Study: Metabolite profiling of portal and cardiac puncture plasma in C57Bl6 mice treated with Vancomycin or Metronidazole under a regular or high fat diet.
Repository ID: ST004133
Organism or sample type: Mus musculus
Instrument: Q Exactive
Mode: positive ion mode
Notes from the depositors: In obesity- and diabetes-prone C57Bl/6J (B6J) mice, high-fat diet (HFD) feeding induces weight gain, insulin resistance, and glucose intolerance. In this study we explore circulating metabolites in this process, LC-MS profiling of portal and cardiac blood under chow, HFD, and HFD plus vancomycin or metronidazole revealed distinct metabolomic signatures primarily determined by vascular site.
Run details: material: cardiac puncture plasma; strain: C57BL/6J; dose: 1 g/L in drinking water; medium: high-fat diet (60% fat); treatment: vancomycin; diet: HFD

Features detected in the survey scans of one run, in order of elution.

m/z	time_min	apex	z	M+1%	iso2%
291.088	6.51	2.1e5	-	-	-
214.154	6.52	5.0e5	2	28	-
106.823	6.52	3.0e5	-	-	-
218.047	6.52	2.0e5	-	-	-
114.091	6.52	1.9e5	-	-	-
171.148	6.52	1.6e6	1	13	-
101.070	6.52	7.7e5	-	-	-
100.111	6.52	6.9e5	-	-	-
124.086	6.52	5.2e5	1	7	-
272.206	6.53	6.9e5	1	21	-
450.285	6.53	5.0e5	-	-	-
146.153	6.53	4.8e5	1	15	-
173.077	6.54	3.6e5	-	-	-
204.038	6.54	2.3e5	-	-	-
365.114	6.54	2.0e5	-	-	-
102.127	6.54	1.2e6	-	-	-
240.179	6.54	1.8e5	-	-	-
87.055	6.54	2.0e5	-	-	-
399.305	6.55	8.4e5	1	19	-
394.182	6.55	7.1e5	-	-	-
158.026	6.55	8.7e5	-	-	-
90.976	6.55	4.6e5	-	-	-
427.260	6.56	2.1e5	-	-	-
100.075	6.56	1.9e5	-	-	-
200.073	6.56	6.8e5	1	14	-
158.153	6.56	2.0e5	-	-	-
357.345	6.56	1.8e5	1	20	-
201.068	6.57	3.8e5	-	-	-
248.101	6.57	1.9e5	-	-	-
289.045	6.57	7.4e5	1	9	46
520.330	6.58	8.4e5	1	26	-
86.071	6.58	4.6e5	-	-	-
396.179	6.58	2.4e5	1	25	-
456.402	6.58	2.3e5	1	33	-
790.566	6.58	2.8e6	1	55	-
249.105	6.58	1.4e6	1	8	-
790.603	6.58	1.4e6	1	51	9
115.062	6.58	8.7e5	-	-	-
160.132	6.58	4.0e5	-	-	-
604.350	6.58	7.0e5	-	-	-
489.222	6.58	4.3e5	-	-	-
204.039	6.58	2.0e5	-	-	-
376.164	6.58	2.0e5	1	14	-
79.023	6.59	1.9e5	-	-	-
354.182	6.59	1.3e6	1	16	5
280.073	6.60	4.9e5	1	15	-
454.386	6.60	1.9e5	1	26	-
415.300	6.61	3.7e5	1	20	-
605.353	6.61	2.6e5	-	-	-
259.103	6.61	1.8e5	-	-	-
86.948	6.62	4.3e5	-	-	-
89.616	6.63	2.9e5	-	-	-
427.386	6.63	2.3e5	1	31	-
794.598	6.63	2.6e6	1	50	-
86.950	6.63	1.8e6	-	-	-
89.615	6.63	1.9e5	-	-	-
796.576	6.64	2.7e6	1	47	-
792.582	6.65	1.5e6	1	50	-
796.612	6.65	1.0e6	1	45	7
146.092	6.65	4.5e5	-	-	-
159.091	6.66	6.0e5	1	16	-
792.545	6.66	4.2e5	1	37	-
227.077	6.66	2.5e5	-	-	-
87.060	6.66	2.4e6	-	-	-
428.371	6.67	7.9e5	1	36	-
195.638	6.67	4.4e5	-	-	-
87.171	6.67	4.1e5	-	-	-
146.059	6.67	2.3e5	-	-	-
195.889	6.67	1.7e5	-	-	-
778.531	6.67	3.0e5	1	49	-
798.589	6.68	7.5e5	1	42	-
768.546	6.68	4.9e5	1	61	-
87.507	6.68	1.7e6	-	-	-
196.142	6.68	1.9e5	-	-	-
426.355	6.69	2.2e6	1	28	-
742.570	6.69	9.2e5	1	50	-
237.085	6.69	1.8e5	-	-	-
87.174	6.70	1.8e6	-	-	-
87.172	6.71	1.1e6	-	-	-
196.646	6.71	6.8e5	-	-	-
87.619	6.71	5.9e5	-	-	-
196.897	6.71	2.6e5	-	-	-
301.119	6.71	2.5e5	-	-	-
87.733	6.71	2.1e5	-	-	-
429.315	6.71	2.6e6	1	21	-
209.091	6.71	3.3e5	-	-	-
787.498	6.71	2.0e5	-	-	-
399.355	6.71	1.7e5	-	-	-
770.561	6.72	8.1e5	1	47	-
87.622	6.72	5.2e5	-	-	-
87.619	6.72	5.2e5	-	-	-
87.733	6.72	2.5e5	-	-	-
184.072	6.72	1.6e6	-	-	-
424.339	6.72	5.3e5	1	16	-
117.065	6.72	1.8e5	-	-	-
84.393	6.73	2.2e6	-	-	-
84.505	6.73	4.8e5	-	-	-
85.840	6.73	1.8e5	-	-	-
639.954	6.73	2.1e5	-	-	-
84.059	6.74	2.3e5	-	-	-
84.729	6.74	1.8e5	-	-	-
84.507	6.75	2.2e6	-	-	-
764.590	6.75	3.7e5	-	-	-
270.216	6.75	2.0e5	-	-	-
759.623	6.76	7.4e5	1	55	-
159.986	6.76	1.8e5	-	-	-
189.639	6.76	8.7e5	-	-	-
189.889	6.76	3.2e5	-	-	-
425.284	6.76	1.8e5	-	-	-
84.507	6.76	2.4e6	-	-	-
84.619	6.76	1.1e6	-	-	-
774.628	6.77	2.3e5	-	-	-
769.551	6.77	2.5e5	2	132	-
761.651	6.77	1.9e5	-	-	-
84.617	6.78	5.4e5	-	-	-
760.482	6.78	1.8e5	-	-	-
159.987	6.78	1.8e5	-	-	-
744.547	6.78	2.3e6	1	43	-
400.339	6.78	2.2e6	1	28	-
744.584	6.78	1.7e6	1	58	-
746.562	6.78	1.6e6	1	49	-
776.607	6.79	2.7e5	-	-	-
84.731	6.79	2.0e5	-	-	-
564.355	6.79	4.7e5	-	-	-
730.532	6.80	2.6e6	1	37	-
81.393	6.80	3.0e5	-	-	-
81.617	6.80	1.2e6	-	-	-
398.323	6.80	9.1e5	1	24	-
234.097	6.80	7.7e5	-	-	-
81.615	6.80	7.4e5	-	-	-
748.576	6.80	7.1e5	1	44	-
718.568	6.80	6.4e5	1	45	-
232.081	6.80	5.4e5	-	-	-
81.728	6.80	4.5e5	-	-	-
754.529	6.80	3.6e5	-	-	-
81.727	6.80	2.6e5	-	-	-
781.046	6.80	2.4e5	1	64	-
716.553	6.80	2.4e5	-	-	-
84.731	6.80	2.2e5	-	-	-
81.391	6.80	1.7e5	-	-	-
206.091	6.80	1.1e6	1	12	-
774.556	6.80	4.6e5	1	54	-
768.580	6.80	2.2e5	-	-	-
380.253	6.81	1.8e5	-	-	-
158.091	6.81	2.0e6	1	7	-
720.547	6.81	6.7e5	1	49	-
228.073	6.81	5.6e5	-	-	-
704.516	6.81	2.3e5	1	40	-
722.590	6.82	2.1e5	-	-	-
728.514	6.82	1.9e5	-	-	-
648.375	6.82	1.2e6	1	34	8
254.063	6.82	3.1e5	-	-	-
252.180	6.82	2.0e5	-	-	-
226.057	6.82	1.8e5	-	-	-
706.532	6.83	2.1e6	1	46	11
301.282	6.83	7.1e5	1	22	-
371.324	6.83	4.0e5	1	30	-
114.066	6.83	3.1e5	-	-	-
88.075	6.83	2.9e5	-	-	-
246.077	6.83	1.8e5	-	-	-
720.583	6.83	1.7e6	1	46	-
128.130	6.83	1.4e6	-	-	-
347.139	6.83	6.0e5	1	23	-
130.049	6.83	2.3e5	-	-	-
653.330	6.83	2.0e5	1	34	-
173.129	6.84	1.2e6	-	-	-
191.080	6.84	9.1e5	-	-	-
272.206	6.84	3.8e5	1	19	-
396.308	6.84	3.2e5	1	36	-
176.070	6.84	3.1e5	-	-	-
393.306	6.84	2.4e5	1	31	-
369.121	6.84	2.1e5	1	17	-
768.543	6.84	2.1e5	2	80	-
102.127	6.84	1.9e6	-	-	-
175.139	6.84	1.6e6	-	-	-
193.096	6.84	9.3e5	-	-	-
213.062	6.84	5.9e5	1	15	-
427.300	6.85	2.2e5	-	-	-
144.981	6.85	1.0e6	1	9	55
118.064	6.85	2.6e5	1	11	-
149.059	6.86	5.5e5	-	-	-
131.048	6.86	3.9e5	1	13	-
190.085	6.86	2.4e5	-	-	-
352.068	6.86	1.7e5	1	15	-
210.049	6.86	1.8e6	1	9	-
221.091	6.86	7.3e5	-	-	-
198.184	6.86	4.2e5	-	-	-
127.124	6.87	1.0e6	-	-	-
776.572	6.87	4.8e5	1	46	20
157.109	6.87	1.9e5	-	-	-
172.123	6.87	1.8e5	-	-	-
384.094	6.87	1.7e5	-	-	-
208.153	6.87	1.7e5	-	-	-
218.099	6.88	9.9e5	1	13	-
370.292	6.88	8.9e5	1	27	-
372.308	6.88	9.8e5	1	23	3
101.070	6.88	7.3e5	-	-	-
130.158	6.88	5.4e5	1	6	-
88.112	6.88	4.7e5	1	5	-
151.096	6.89	3.3e5	-	-	-
83.060	6.89	2.7e5	-	-	-
171.184	6.89	3.0e5	-	-	-
171.148	6.89	1.1e6	-	-	-
128.081	6.90	4.2e5	-	-	-
347.147	6.90	1.7e6	1	22	3
195.122	6.91	6.1e5	-	-	-
369.130	6.91	3.0e5	1	24	-
143.153	6.91	2.9e5	-	-	-
128.081	6.92	8.6e5	1	6	26
130.097	6.92	7.5e5	1	6	-
90.976	6.92	4.2e5	-	-	-
286.221	6.92	4.2e5	1	13	-
102.127	6.93	2.7e6	-	-	-
173.077	6.93	4.3e5	-	-	-
81.017	6.93	3.7e5	-	-	-
101.070	6.93	8.7e5	-	-	-
124.086	6.93	3.7e5	-	-	-
83.060	6.93	3.3e5	-	-	-
128.081	6.93	1.0e6	1	5	22
158.153	6.94	4.7e5	1	9	-
155.010	6.94	4.2e5	-	-	-
72.080	6.94	1.0e6	1	3	-
368.277	6.95	2.2e5	-	-	-
347.296	6.96	4.6e5	-	-	-
128.070	6.96	2.1e5	-	-	-
227.047	6.96	1.9e5	-	-	-
362.017	6.97	2.2e5	-	-	-
217.103	6.97	3.8e5	-	-	-
274.095	6.97	3.1e5	-	-	-
100.075	6.97	2.2e5	-	-	-
261.129	6.97	2.0e5	-	-	-
396.184	6.97	1.7e5	-	-	-
136.075	6.97	2.3e6	1	11	-
608.381	6.97	4.5e5	1	42	-
114.091	6.97	1.8e5	-	-	-
194.127	6.98	5.2e5	-	-	-
429.098	6.98	2.7e5	-	-	-
613.334	6.98	2.5e5	-	-	-
159.985	6.98	1.9e5	-	-	-
150.127	6.98	1.8e6	-	-	-
226.043	6.98	1.4e6	-	-	-
154.122	6.98	4.6e5	-	-	-
123.043	6.98	4.6e5	-	-	-
147.043	6.98	2.5e5	-	-	-
166.057	6.99	3.7e5	-	-	-
221.091	6.99	3.0e5	-	-	-
294.030	6.99	2.0e5	-	-	-
639.940	6.99	1.9e5	-	-	-
697.355	6.99	6.3e5	1	40	-
234.156	7.00	1.3e6	1	15	-
692.400	7.00	1.1e6	1	34	-
195.137	7.00	2.7e5	-	-	-
151.130	7.00	2.6e5	-	-	-
229.201	7.00	2.5e5	-	-	-
187.021	7.00	2.5e5	-	-	-
102.127	7.01	2.8e6	-	-	-
209.104	7.01	2.9e5	-	-	-
185.164	7.02	8.2e5	-	-	-
355.217	7.02	5.7e5	-	-	-
344.277	7.02	3.3e5	1	20	-
391.281	7.02	2.8e5	-	-	-
239.147	7.02	2.6e5	-	-	-
135.101	7.02	2.5e5	-	-	-
130.108	7.02	2.4e5	-	-	-
167.153	7.02	2.3e5	-	-	-
171.184	7.03	3.8e5	-	-	-
90.976	7.03	4.9e5	-	-	-
139.122	7.03	2.1e5	-	-	-
87.055	7.04	1.9e5	-	-	-
100.111	7.04	1.8e5	-	-	-
226.950	7.04	6.6e5	-	-	-
146.164	7.04	3.9e5	1	5	-
143.153	7.04	3.3e5	-	-	-
145.169	7.04	1.9e5	-	-	-
173.077	7.05	5.0e5	-	-	-
158.963	7.05	2.3e5	-	-	-
116.081	7.05	5.6e5	1	3	-
90.091	7.05	4.5e5	-	-	-
160.107	7.06	7.8e5	1	6	-
214.140	7.06	2.2e5	-	-	-
103.130	7.06	2.1e5	-	-	-
192.158	7.08	1.6e6	1	9	-
130.086	7.08	6.1e5	1	9	5
780.544	7.08	2.7e5	1	43	-
329.140	7.10	3.5e5	1	16	-
312.038	7.10	3.1e5	-	-	-
237.085	7.10	4.9e5	-	-	-
244.051	7.10	2.0e5	-	-	-
173.127	7.10	1.9e5	-	-	-
118.097	7.11	3.6e5	-	-	-
482.216	7.11	1.8e5	1	12	-
133.098	7.11	2.5e5	1	7	-
397.127	7.11	1.9e5	-	-	-
116.143	7.12	2.2e5	-	-	-
150.057	7.12	6.4e5	-	-	-
133.031	7.14	3.5e5	-	-	-
140.999	7.14	2.5e5	-	-	-
797.646	7.14	2.4e5	1	51	-
87.292	7.15	2.1e5	-	-	-
86.096	7.15	1.9e6	-	-	-
783.630	7.15	1.1e6	1	54	-
104.052	7.15	3.7e5	-	-	-
799.661	7.16	1.3e6	-	-	-
377.230	7.16	1.0e6	-	-	-
189.086	7.16	6.4e5	-	-	-
652.406	7.16	3.9e5	1	30	8
87.291	7.16	1.8e5	-	-	-
211.068	7.16	1.8e5	-	-	-
130.086	7.17	8.8e5	1	7	-
87.293	7.17	2.7e5	-	-	-
736.426	7.18	7.1e5	1	36	10
368.717	7.18	2.6e5	2	43	-
377.732	7.19	3.6e5	2	34	-
344.226	7.19	1.8e5	-	-	-
104.052	7.19	1.0e6	1	6	-
148.042	7.19	1.0e6	-	-	-
194.021	7.19	9.2e5	-	-	-
771.630	7.19	4.3e5	1	52	-
302.194	7.19	3.2e5	1	16	-
757.614	7.20	2.4e6	1	45	-
316.246	7.20	4.0e5	1	17	-
166.052	7.20	4.0e5	1	5	-
273.088	7.20	3.9e5	1	12	-
779.596	7.20	3.2e5	1	52	-
782.615	7.20	2.7e5	-	-	-
773.645	7.21	1.3e6	-	-	-
158.099	7.21	1.9e5	-	-	-
755.598	7.21	1.7e5	-	-	-
775.653	7.21	1.8e5	1	31	-
781.612	7.22	4.5e5	-	-	-
87.516	7.22	2.1e5	-	-	-
192.158	7.22	3.5e5	1	12	-
774.649	7.23	6.8e5	-	-	-
745.615	7.23	6.2e5	-	-	-
75.100	7.23	5.1e5	-	-	-
176.065	7.23	2.1e6	-	-	-
329.140	7.23	2.3e5	-	-	-
312.038	7.23	2.2e5	-	-	-
727.568	7.23	6.4e5	1	48	-
746.620	7.24	2.8e5	-	-	-
133.105	7.24	2.5e6	1	2	-
199.036	7.24	9.9e5	1	4	-
751.565	7.25	3.9e5	1	50	-
314.230	7.25	2.0e5	1	21	-
729.584	7.25	2.7e6	1	46	-
753.580	7.25	6.1e5	1	46	-
364.103	7.25	2.0e5	1	22	-
123.091	7.26	6.8e5	-	-	-
78.172	7.27	3.2e5	-	-	-
78.172	7.28	1.0e6	-	-	-
123.091	7.28	1.0e6	1	8	-
717.584	7.28	6.0e5	1	41	12
78.171	7.28	4.7e5	-	-	-
116.106	7.29	7.0e5	-	-	-
78.283	7.30	3.0e5	-	-	-
236.163	7.30	2.0e5	1	18	-
78.172	7.31	1.3e6	-	-	-
171.148	7.31	1.9e6	-	-	-
343.283	7.31	2.1e5	2	54	-
245.221	7.31	2.0e5	-	-	-
443.294	7.31	1.8e5	1	25	-
78.173	7.32	1.4e6	-	-	-
184.072	7.32	9.6e5	1	6	-
78.284	7.32	5.7e5	-	-	-
114.091	7.32	4.8e5	-	-	-
78.283	7.32	4.0e5	-	-	-
741.523	7.32	2.5e5	1	49	19
719.564	7.32	3.6e5	-	-	-
357.233	7.32	2.3e5	2	37	-
77.949	7.32	2.3e5	-	-	-
726.052	7.33	3.0e5	1	17	-
780.451	7.33	3.0e5	1	45	12
390.730	7.33	2.1e5	2	42	-
720.566	7.33	1.9e5	-	-	-
116.106	7.34	2.7e6	1	6	-
90.976	7.34	1.8e6	-	-	-
399.243	7.34	1.3e6	2	38	-
158.963	7.34	6.4e5	-	-	-
401.721	7.36	2.4e5	1	21	-
173.200	7.36	1.9e5	-	-	-
723.534	7.36	1.6e6	1	51	-
793.536	7.36	1.1e6	1	37	9
675.537	7.36	5.6e5	1	41	10
791.521	7.36	3.0e5	1	72	-
718.542	7.36	1.9e5	-	-	-
711.534	7.37	1.9e6	1	45	9
785.406	7.37	2.6e5	1	40	-
779.521	7.37	3.3e5	1	29	-
697.519	7.38	1.0e6	1	41	10
765.506	7.38	2.7e5	1	42	-
719.044	7.38	2.3e5	-	-	-
90.973	7.38	6.9e5	-	-	-
232.114	7.38	4.0e5	-	-	-
90.972	7.38	3.3e5	-	-	-
430.886	7.38	2.0e5	-	-	-
90.973	7.40	7.0e5	-	-	-
237.073	7.40	2.7e5	-	-	-
157.083	7.40	1.8e5	-	-	-
159.966	7.40	1.7e6	-	-	-
226.961	7.40	1.5e6	-	-	-
